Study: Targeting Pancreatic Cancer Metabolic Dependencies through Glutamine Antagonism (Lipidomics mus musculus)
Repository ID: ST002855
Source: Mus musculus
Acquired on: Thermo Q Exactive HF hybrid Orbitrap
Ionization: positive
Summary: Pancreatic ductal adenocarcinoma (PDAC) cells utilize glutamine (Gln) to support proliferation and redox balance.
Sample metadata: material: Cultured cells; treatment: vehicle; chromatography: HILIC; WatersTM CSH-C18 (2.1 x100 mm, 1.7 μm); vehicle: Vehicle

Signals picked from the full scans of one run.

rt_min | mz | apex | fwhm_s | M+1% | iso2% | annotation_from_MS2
17.76 | 904.8325 | 2.1e5 | 7 | 64 | 23 |
17.76 | 916.8323 | 2.1e5 | 9 | 67 | - |
17.83 | 872.7699 | 8.1e5 | 8 | 59 | - |
17.83 | 913.7967 | 4.0e5 | 8 | 65 | - |
17.85 | 1498.4095 | 1.5e6 | 6 | 146 | - |
17.85 | 1539.4356 | 1.1e6 | 6 | 150 | - |
17.85 | 948.8010 | 3.5e5 | 6 | 72 | - |
17.85 | 922.7852 | 3.3e5 | 6 | 59 | - |
17.85 | 868.7963 | 2.0e5 | 6 | - | - |
17.93 | 860.7704 | 3.3e5 | 10 | - | - |
17.93 | 808.7392 | 2.2e5 | 8 | 57 | - |
17.99 | 1573.4294 | 1.6e6 | 5 | 126 | 109 |
17.99 | 1572.4288 | 1.0e6 | 5 | - | - |
17.99 | 1613.4549 | 7.4e5 | 5 | 159 | - |
17.99 | 924.8014 | 3.5e5 | 7 | 74 | - |
17.99 | 898.7858 | 3.1e5 | 14 | 62 | - |
18.01 | 880.7750 | 2.8e5 | 6 | 64 | - |
18.06 | 829.7987 | 9.9e6 | 7 | 54 | 17 |
18.06 | 848.7701 | 6.3e6 | 8 | 59 | 19 | TG 50:2, C53H98O6 [M+NH4]+
18.06 | 874.7856 | 5.3e6 | 8 | 61 | 20 |
18.06 | 870.8250 | 4.0e6 | 7 | 58 | 17 |
18.06 | 889.7963 | 2.8e6 | 8 | 60 | 19 |
18.06 | 915.8119 | 2.3e6 | 8 | 63 | 19 |
18.06 | 899.8762 | 1.2e6 | 7 | 53 | - |
18.06 | 863.7811 | 1.1e6 | 6 | 53 | 18 |
18.06 | 834.7536 | 9.4e5 | 7 | 52 | 16 |
18.06 | 913.8920 | 8.1e5 | 7 | 68 | - |
18.06 | 828.7927 | 6.6e5 | 7 | - | - |
18.06 | 918.8477 | 6.2e5 | 8 | 65 | 18 |
18.06 | 853.7252 | 5.4e5 | 8 | 65 | 20 |
18.06 | 879.7407 | 5.0e5 | 8 | 64 | 18 |
18.06 | 932.8637 | 4.9e5 | 8 | 67 | 23 |
18.06 | 944.8633 | 4.6e5 | 8 | 77 | 25 |
18.06 | 958.8793 | 4.0e5 | 8 | 74 | 26 |
18.06 | 892.8323 | 2.5e5 | 6 | 67 | - |
18.06 | 906.8482 | 2.1e5 | 6 | 62 | 25 |
18.09 | 822.7550 | 2.4e6 | 6 | 56 | 16 | TG 48:1, C51H96O6 [M+NH4]+
18.09 | 796.7390 | 5.0e5 | 6 | 59 | 13 |
18.09 | 837.7661 | 2.1e5 | 6 | 53 | - |
18.09 | 827.7102 | 2.1e5 | 6 | 49 | - |
18.12 | 900.8010 | 1.2e6 | 7 | 60 | 20 |
18.12 | 1646.4468 | 7.8e5 | 5 | 162 | - |
18.12 | 1687.4730 | 5.8e5 | 5 | 157 | - |
18.12 | 941.8276 | 5.0e5 | 7 | 65 | 23 |
18.12 | 882.7905 | 2.8e5 | 7 | 72 | 20 |
18.14 | 896.8276 | 4.6e5 | 4 | 64 | 17 |
18.14 | 856.7752 | 2.4e5 | 7 | 51 | - |
18.20 | 888.8015 | 4.3e5 | 6 | - | - |
18.23 | 806.7598 | 7.9e5 | 8 | 53 | 15 |
18.23 | 862.7859 | 6.0e5 | 6 | - | - |
18.23 | 847.7863 | 4.3e5 | 8 | 58 | 16 |
18.23 | 836.7703 | 3.0e5 | 6 | - | - |
18.25 | 1721.4674 | 8.9e5 | 5 | 133 | - |
18.25 | 1720.4665 | 5.1e5 | 5 | - | - |
18.25 | 832.7756 | 4.4e5 | 9 | 62 | - |
18.25 | 780.7441 | 4.4e5 | 6 | 54 | 16 |
18.25 | 1761.4926 | 4.0e5 | 5 | 165 | - |
18.25 | 821.7706 | 2.7e5 | 6 | 54 | 18 |
18.25 | 873.8021 | 2.5e5 | 9 | 53 | - |
18.31 | 908.8067 | 4.5e5 | 5 | 68 | - |
18.31 | 949.8333 | 2.6e5 | 5 | 68 | - |
18.35 | 876.8018 | 6.0e6 | 6 | 62 | 20 | TG 52:2, C55H102O6 [M+NH4]+
18.35 | 902.8173 | 5.2e6 | 6 | 63 | 21 | TG 54:3, C57H104O6 [M+NH4]+
18.35 | 917.8277 | 2.2e6 | 6 | 62 | 20 |
18.35 | 943.8434 | 1.9e6 | 6 | 67 | 21 |
18.35 | 881.7568 | 5.8e5 | 6 | 62 | 19 |
18.35 | 907.7723 | 5.7e5 | 6 | 62 | 20 |
18.35 | 1836.5120 | 5.1e5 | 4 | 135 | - |
18.35 | 946.8791 | 4.8e5 | 6 | 62 | 23 |
18.35 | 960.8952 | 4.2e5 | 6 | 72 | 24 |
18.35 | 1794.4847 | 4.1e5 | 4 | 158 | - |
18.35 | 972.8952 | 3.6e5 | 6 | 76 | 26 |
18.35 | 986.9110 | 3.2e5 | 6 | 69 | 22 |
18.35 | 1835.5113 | 2.7e5 | 6 | - | - |
18.38 | 850.7861 | 2.2e6 | 6 | 57 | 18 |
18.38 | 369.3514 | 1.2e6 | 7 | 29 | 4 |
18.38 | 891.8125 | 8.1e5 | 6 | 63 | 17 |
18.38 | 824.7705 | 6.1e5 | 6 | 61 | 15 |
18.38 | 640.6029 | 4.2e5 | 6 | 45 | 9 |
18.38 | 865.7975 | 2.4e5 | 6 | 52 | - |
18.38 | 920.8635 | 2.1e5 | 6 | 46 | - |
18.40 | 910.8222 | 5.0e5 | 7 | 63 | 21 |
18.40 | 928.8327 | 3.2e5 | 8 | 67 | 24 |
18.40 | 666.6188 | 3.1e5 | 6 | 51 | - |
18.40 | 951.8486 | 2.4e5 | 7 | 62 | 23 |
18.42 | 884.8067 | 3.7e5 | 8 | 64 | - |
18.42 | 924.8590 | 3.7e5 | 5 | 61 | 19 |
18.47 | 1869.5056 | 4.9e5 | 5 | 134 | - |
18.47 | 1910.5318 | 3.7e5 | 5 | 133 | - |
18.47 | 1868.5050 | 2.6e5 | 5 | - | - |
18.49 | 890.8174 | 2.9e5 | 8 | - | - |
18.51 | 834.7915 | 2.0e6 | 6 | 59 | 18 |
18.51 | 875.8177 | 1.0e6 | 6 | 58 | 18 |
18.51 | 904.8690 | 2.5e5 | 6 | 59 | 19 |
18.51 | 839.7464 | 2.4e5 | 6 | 59 | 19 |
18.51 | 535.5086 | 2.1e5 | 6 | 36 | - |
18.51 | 918.8849 | 2.0e5 | 6 | 69 | 24 |
18.53 | 808.7758 | 1.2e6 | 5 | 56 | 16 |
18.53 | 860.8069 | 8.1e5 | 8 | 60 | 22 |
18.53 | 849.8020 | 6.1e5 | 5 | 55 | 17 |
